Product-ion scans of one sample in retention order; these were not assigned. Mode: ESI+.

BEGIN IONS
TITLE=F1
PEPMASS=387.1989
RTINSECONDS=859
79.0648 8
80.9459 17
82.9454 10
107.9570 5
190.9007 7
200.0310 5
218.9183 8
341.1916 20
385.2537 55
387.1963 100
END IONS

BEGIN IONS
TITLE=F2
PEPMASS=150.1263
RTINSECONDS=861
80.9454 11
82.9447 27
91.0563 7
134.0943 6
150.1258 100
END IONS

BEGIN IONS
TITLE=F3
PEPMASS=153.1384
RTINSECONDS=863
81.0705 6
109.0721 3
138.1067 6
153.1372 100
END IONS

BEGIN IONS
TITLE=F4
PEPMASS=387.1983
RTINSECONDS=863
90.9758 4
132.9899 6
158.9620 6
216.9233 14
218.9120 5
232.9675 12
341.1875 5
385.1615 6
385.2577 38
387.1976 100
END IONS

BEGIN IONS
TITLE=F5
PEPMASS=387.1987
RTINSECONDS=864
80.9477 19
83.0863 7
90.9775 10
162.9933 7
216.9217 27
218.9221 7
262.9161 6
341.1905 7
385.2544 67
387.2006 100
END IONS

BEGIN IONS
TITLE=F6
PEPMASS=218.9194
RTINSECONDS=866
80.9490 13
82.9447 100
83.0069 5
90.9768 28
150.9364 8
162.9984 7
176.9522 5
189.1126 11
191.0976 7
201.0772 8
END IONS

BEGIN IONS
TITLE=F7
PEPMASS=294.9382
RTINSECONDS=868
83.0201 13
90.9756 100
123.0737 11
128.9516 9
158.9661 41
180.1506 11
226.9506 74
234.2173 13
244.9709 14
254.2778 12
END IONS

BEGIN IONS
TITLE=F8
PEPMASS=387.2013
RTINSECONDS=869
80.9479 10
90.9772 8
216.9289 7
341.2031 6
342.1944 6
364.9333 5
385.2299 13
385.2589 20
385.2970 17
387.2001 100
END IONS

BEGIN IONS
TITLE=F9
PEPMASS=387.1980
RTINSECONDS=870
101.0729 8
120.9808 7
187.0345 8
216.9190 11
241.1152 10
325.0218 8
341.1949 10
342.1911 11
385.2556 93
387.1985 100
END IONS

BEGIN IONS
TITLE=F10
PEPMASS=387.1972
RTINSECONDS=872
80.9463 16
160.9676 7
185.8884 7
188.9646 7
190.8923 7
216.9212 28
326.9685 7
341.1912 34
385.2620 61
387.1989 100
END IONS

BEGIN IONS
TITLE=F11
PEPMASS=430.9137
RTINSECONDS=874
90.9760 23
158.9632 40
200.9167 6
226.9510 100
294.9459 12
320.8471 6
362.9214 22
397.0415 7
428.3040 16
429.2888 26
END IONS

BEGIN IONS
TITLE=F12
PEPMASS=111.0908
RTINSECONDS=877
75.9182 6
88.0029 6
97.0094 18
111.0917 100
END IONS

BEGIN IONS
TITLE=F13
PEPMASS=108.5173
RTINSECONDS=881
87.0011 22
88.0056 50
89.9415 17
95.0124 27
97.0068 100
98.0136 17
105.9929 23
106.0138 28
END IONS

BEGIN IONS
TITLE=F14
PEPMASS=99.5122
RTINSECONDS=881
79.0006 5
87.0018 3
87.9069 3
88.0039 21
88.9988 5
96.9854 3
97.0095 100
98.0078 18
END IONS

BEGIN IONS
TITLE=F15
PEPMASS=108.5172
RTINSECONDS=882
78.9999 10
87.0060 41
88.0037 19
96.0104 36
97.9481 12
98.0134 100
99.0128 15
99.9433 11
105.0170 12
106.0101 10
END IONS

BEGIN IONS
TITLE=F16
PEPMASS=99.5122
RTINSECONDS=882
78.9970 3
87.0032 10
88.0043 23
89.0018 10
92.9471 4
94.0909 2
96.0093 9
96.9842 2
97.0089 100
98.0065 14
END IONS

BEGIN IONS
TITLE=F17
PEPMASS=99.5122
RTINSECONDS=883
77.9983 3
87.0038 29
88.0035 30
90.9478 5
92.9472 4
96.0090 32
97.0092 100
98.0089 13
END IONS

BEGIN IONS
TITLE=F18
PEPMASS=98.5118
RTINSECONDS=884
78.0700 4
79.0192 4
86.0061 6
87.0045 67
89.0028 5
90.0044 4
90.9474 4
92.9499 4
96.0084 100
97.0095 61
END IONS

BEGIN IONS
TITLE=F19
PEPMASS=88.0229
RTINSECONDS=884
77.0067 39
77.9981 31
86.0068 100
END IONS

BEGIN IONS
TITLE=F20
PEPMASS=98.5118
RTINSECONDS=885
77.0203 4
86.0086 6
87.0044 85
88.0031 12
88.0240 4
90.9483 9
95.0119 8
95.0391 4
96.0089 100
97.0102 22
END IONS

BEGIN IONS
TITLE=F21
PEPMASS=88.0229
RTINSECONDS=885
74.9388 11
85.0088 8
86.0065 100
END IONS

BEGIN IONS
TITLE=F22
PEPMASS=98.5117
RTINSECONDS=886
86.0068 10
87.0040 100
90.0101 2
90.9464 3
95.0102 6
96.0083 76
97.0109 10
END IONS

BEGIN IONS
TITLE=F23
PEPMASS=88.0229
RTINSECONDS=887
77.9989 23
85.0044 7
86.0055 100
END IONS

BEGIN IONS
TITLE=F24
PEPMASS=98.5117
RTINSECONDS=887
77.9983 7
86.0068 6
87.0039 90
90.9462 9
95.0116 6
96.0091 100
97.0099 6
END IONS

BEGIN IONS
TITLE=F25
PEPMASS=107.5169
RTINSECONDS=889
77.0012 19
80.9415 8
86.0050 93
87.0043 15
90.9071 9
95.0114 100
96.0096 39
99.9441 11
104.0183 11
END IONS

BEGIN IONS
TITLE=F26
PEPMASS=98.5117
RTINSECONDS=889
77.9988 4
86.0052 5
87.0036 100
90.9458 6
95.0122 8
96.0088 100
97.0112 6
END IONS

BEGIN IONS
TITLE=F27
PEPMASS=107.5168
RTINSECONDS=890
86.0066 87
86.8744 23
87.0038 67
88.9484 13
93.0190 20
95.0093 100
96.0074 68
97.9511 28
98.0126 23
106.0146 14
END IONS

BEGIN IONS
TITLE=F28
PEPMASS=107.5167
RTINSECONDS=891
77.8897 21
86.0061 77
87.0020 44
88.9326 9
95.0108 100
96.0073 13
98.0165 30
99.0099 33
104.0150 30
106.0093 10
END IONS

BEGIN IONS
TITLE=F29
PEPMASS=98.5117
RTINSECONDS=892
77.9997 4
86.0059 5
87.0040 99
90.9475 4
95.0114 3
96.0091 100
97.0099 3
END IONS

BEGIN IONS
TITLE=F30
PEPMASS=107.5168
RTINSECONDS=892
86.0049 100
87.0037 70
88.9538 22
89.9511 10
90.9038 15
90.9483 15
95.0095 49
97.9512 22
98.0158 37
104.0235 28
END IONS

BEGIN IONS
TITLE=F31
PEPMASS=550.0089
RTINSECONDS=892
115.9587 16
133.9690 15
151.9796 7
525.9982 7
526.4977 5
526.9929 100
527.4965 24
527.9949 9
536.9953 4
538.5009 13
END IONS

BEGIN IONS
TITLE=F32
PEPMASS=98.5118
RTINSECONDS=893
86.0064 6
87.0041 100
90.9457 6
95.0114 4
96.0092 80
97.0086 4
END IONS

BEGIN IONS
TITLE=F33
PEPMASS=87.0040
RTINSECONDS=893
76.9997 13
84.0086 7
87.0050 100
END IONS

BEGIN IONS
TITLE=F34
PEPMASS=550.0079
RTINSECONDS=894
115.9591 11
133.9692 12
247.9314 5
525.9905 5
526.9930 100
527.4953 16
527.9958 9
536.9984 5
538.4984 11
538.9983 5
END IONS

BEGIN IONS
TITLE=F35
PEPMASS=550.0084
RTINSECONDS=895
113.9627 6
115.9598 29
133.9706 27
184.9503 6
525.9985 8
526.9939 100
527.4938 19
527.9957 6
538.4999 12
538.9888 8
END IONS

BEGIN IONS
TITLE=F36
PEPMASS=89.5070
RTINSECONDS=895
77.9993 7
86.0049 9
87.0043 100
END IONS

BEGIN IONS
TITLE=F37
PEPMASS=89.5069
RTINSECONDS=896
79.0182 3
86.0044 13
87.0037 100
88.0043 3
END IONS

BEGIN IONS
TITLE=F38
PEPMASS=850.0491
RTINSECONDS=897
245.9410 11
254.9757 10
319.9335 15
471.9591 11
543.9629 14
563.9636 16
675.9785 25
807.9973 91
809.0014 26
850.0480 100
END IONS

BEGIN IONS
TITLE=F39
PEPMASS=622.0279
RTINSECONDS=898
225.9649 7
241.9521 10
245.9387 7
267.9415 10
269.9380 12
274.9327 8
351.9579 9
413.9792 11
455.9852 7
622.0292 100
END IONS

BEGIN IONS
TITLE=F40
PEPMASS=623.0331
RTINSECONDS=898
245.9349 35
247.9322 78
266.9232 33
285.9587 35
291.9250 30
334.9258 31
413.9868 43
563.7080 33
564.0128 51
623.0342 100
END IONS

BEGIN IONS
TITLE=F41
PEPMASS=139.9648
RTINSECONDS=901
90.9445 19
95.9732 28
97.9684 100
99.9476 18
113.9638 62
115.9670 17
116.9707 40
118.9430 23
131.9706 58
136.9559 25
END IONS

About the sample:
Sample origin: Mus musculus
Mass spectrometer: maXis
This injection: treatment: poly I:C, no Streptococcus; material: fluid
Study: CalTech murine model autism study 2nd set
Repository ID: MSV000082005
